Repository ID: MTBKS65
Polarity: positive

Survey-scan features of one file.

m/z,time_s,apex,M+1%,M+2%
1118.794,1956,6.4e3,-,-
381.035,1958,2.6e4,-,-
223.504,1958,1.1e4,-,-
224.011,1958,8.3e3,-,-
381.026,1958,6.3e3,-,-
189.019,1960,8.0e3,-,-
495.113,1962,1.4e4,-,-
117.590,1965,1.1e4,-,-
376.020,1967,6.1e3,-,-
541.281,1969,2.7e4,-,-
188.019,1969,1.8e4,-,-
812.418,1969,1.4e4,-,-
559.864,1969,7.5e3,-,-
380.036,1973,1.4e4,-,-
224.185,1973,1.2e4,-,-
304.645,1973,8.7e3,-,-
379.043,1973,8.7e3,-,-
811.401,1975,3.1e4,-,-
308.000,1975,1.8e4,-,-
377.047,1975,8.5e3,-,-
540.958,1975,6.4e3,-,-
382.029,1979,2.4e4,-,-
199.029,1979,1.1e4,-,-
1146.753,1979,1.1e4,-,-
142.097,1979,8.4e3,-,-
811.901,1985,1.4e4,-,-
223.501,1985,1.0e4,-,-
195.087,1987,9.0e3,-,-
379.044,1989,7.9e3,-,-
611.263,1989,7.0e3,-,-
377.032,1991,1.7e4,-,-
189.018,1991,1.3e4,-,-
728.365,1991,7.3e3,-,-
1121.732,1996,1.5e4,-,-
811.439,1996,8.7e3,-,-
188.019,1998,2.0e4,-,-
224.185,1998,1.5e4,-,-
1104.705,1998,1.2e4,-,-
610.305,1998,9.0e3,-,-
117.591,1998,9.0e3,-,-
818.392,1998,7.6e3,-,-
540.604,2002,1.6e4,-,-
309.997,2002,1.4e4,-,-
559.362,2002,1.2e4,-,-
143.118,2002,1.1e4,-,-
551.331,2002,6.9e3,-,-
626.278,2004,5.4e3,-,-
316.282,2006,1.4e4,-,-
189.018,2006,1.3e4,-,-
1123.718,2006,1.1e4,-,-
381.035,2008,2.7e4,-,-
818.411,2008,2.0e4,-,-
612.289,2008,1.3e4,-,-
610.210,2008,9.4e3,-,-
304.645,2008,8.7e3,-,-
189.019,2008,7.9e3,-,-
188.021,2008,7.8e3,-,-
143.118,2010,1.5e4,-,-
223.501,2010,1.1e4,-,-
811.903,2013,1.5e4,-,-
117.590,2013,1.2e4,-,-
727.329,2013,7.1e3,-,-
1101.733,2015,1.0e4,-,-
541.281,2017,2.8e4,-,-
1124.600,2017,1.1e4,-,-
381.035,2019,3.2e4,-,-
142.098,2021,1.0e4,-,-
308.000,2023,1.8e4,-,-
726.376,2023,9.1e3,-,-
117.590,2025,1.1e4,-,-
224.012,2025,8.8e3,-,-
381.026,2025,8.3e3,-,-
811.877,2025,7.6e3,-,-
380.036,2027,1.5e4,-,-
405.209,2029,1.0e4,-,-
378.017,2029,6.8e3,-,-
810.954,2029,6.0e3,-,-
541.281,2031,3.6e4,-,-
382.029,2031,2.0e4,-,-
347.326,2033,2.4e4,-,-
308.000,2033,2.0e4,-,-
188.019,2033,2.0e4,-,-
117.589,2033,1.3e4,-,-
612.288,2033,1.0e4,-,-
381.035,2035,2.7e4,-,-
189.017,2035,1.3e4,-,-
610.305,2035,8.0e3,-,-
611.264,2035,7.5e3,-,-
249.206,2037,2.2e4,-,-
143.117,2037,1.3e4,-,-
811.440,2037,6.8e3,-,-
199.029,2039,9.4e3,-,-
315.093,2041,1.7e4,-,-
352.249,2043,2.4e4,-,-
551.853,2043,2.0e4,-,-
309.997,2043,1.6e4,-,-
352.243,2043,1.4e4,-,-
559.340,2044,8.4e3,-,-
117.591,2044,8.1e3,-,-
611.276,2044,7.6e3,-,-
224.185,2048,1.7e4,-,-
266.228,2048,8.2e3,-,-
811.879,2048,5.8e3,-,-
143.118,2052,1.5e4,-,-
540.928,2052,1.1e4,-,-
540.938,2055,1.3e4,-,-
610.211,2055,1.0e4,-,-
223.500,2057,1.1e4,-,-
377.046,2057,6.8e3,-,-
389.111,2061,1.1e4,-,-
612.289,2063,1.1e4,-,-
304.646,2063,1.0e4,-,-
810.953,2063,7.6e3,-,-
381.035,2065,3.0e4,-,-
379.029,2065,1.4e4,-,-
540.604,2067,1.5e4,-,-
309.997,2067,1.4e4,-,-
1118.764,2067,1.1e4,-,-
249.206,2069,1.7e4,-,-
818.914,2069,1.6e4,-,-
235.173,2069,8.5e3,-,-
610.273,2071,2.7e4,-,-
308.000,2071,1.3e4,-,-
241.074,2071,1.3e4,-,-
1146.752,2071,1.1e4,-,-
726.384,2071,5.3e3,-,-
726.345,2073,1.7e4,-,-
224.185,2073,1.5e4,-,-
117.590,2073,1.4e4,-,-
405.447,2073,9.4e3,-,-
470.356,2075,2.7e4,-,-
309.997,2075,1.8e4,-,-
610.295,2075,1.6e4,-,-
541.614,2075,1.2e4,-,-
1102.620,2075,1.1e4,-,-
381.026,2075,6.0e3,-,-
561.841,2078,8.2e3,-,-
382.029,2082,2.1e4,-,-
241.074,2082,1.2e4,-,-
469.347,2082,1.1e4,-,-
117.590,2084,1.2e4,-,-
376.021,2086,8.2e3,-,-
1126.688,2088,9.9e3,-,-
304.645,2088,7.6e3,-,-
726.325,2090,1.9e4,-,-
728.366,2090,1.3e4,-,-
812.421,2090,1.2e4,-,-
470.356,2092,3.0e4,-,-
188.019,2092,1.8e4,-,-
189.017,2092,1.5e4,-,-
228.196,2094,2.5e4,-,-
308.000,2094,1.6e4,-,-
493.117,2094,1.1e4,-,-
235.173,2094,8.2e3,-,-
302.269,2096,3.3e4,-,-
249.206,2096,1.5e4,-,-
117.590,2096,1.3e4,-,-
1141.655,2098,6.8e3,-,-
610.210,2100,8.9e3,-,-
1120.652,2100,8.7e3,-,-
405.459,2100,7.6e3,-,-
1119.768,2100,6.4e3,-,-
382.029,2102,2.5e4,-,-
315.093,2102,2.0e4,-,-
811.902,2102,9.9e3,-,-
540.622,2104,8.7e3,-,-
195.087,2104,8.2e3,-,-
381.035,2110,2.8e4,-,-
308.000,2110,2.0e4,-,-
1147.757,2110,9.8e3,-,-
188.016,2112,2.0e4,-,-
189.020,2112,9.1e3,-,-
249.206,2114,1.7e4,-,-
1123.719,2114,9.5e3,83,-
142.097,2114,8.9e3,-,-
405.209,2114,8.5e3,-,-
1101.735,2114,7.8e3,-,-
315.093,2116,1.9e4,-,-
241.074,2116,1.7e4,-,-
143.118,2116,1.3e4,-,-
188.019,2118,1.9e4,-,-
117.590,2118,1.6e4,-,-
189.018,2118,1.1e4,-,-
405.452,2118,7.3e3,-,-
726.377,2118,7.0e3,-,-
381.035,2121,3.5e4,-,-
818.412,2125,1.7e4,-,-
382.029,2127,2.0e4,-,-
610.306,2127,1.0e4,-,-
304.646,2127,6.1e3,-,-
405.201,2129,9.8e3,-,-
728.365,2129,9.3e3,-,-
142.097,2129,8.2e3,-,-
611.277,2129,8.1e3,-,-
470.356,2131,3.3e4,-,-
189.017,2131,1.2e4,-,-
1495.838,2133,2.1e4,-,-
540.593,2133,1.2e4,-,-
143.117,2133,1.1e4,-,-
811.877,2133,1.1e4,-,-
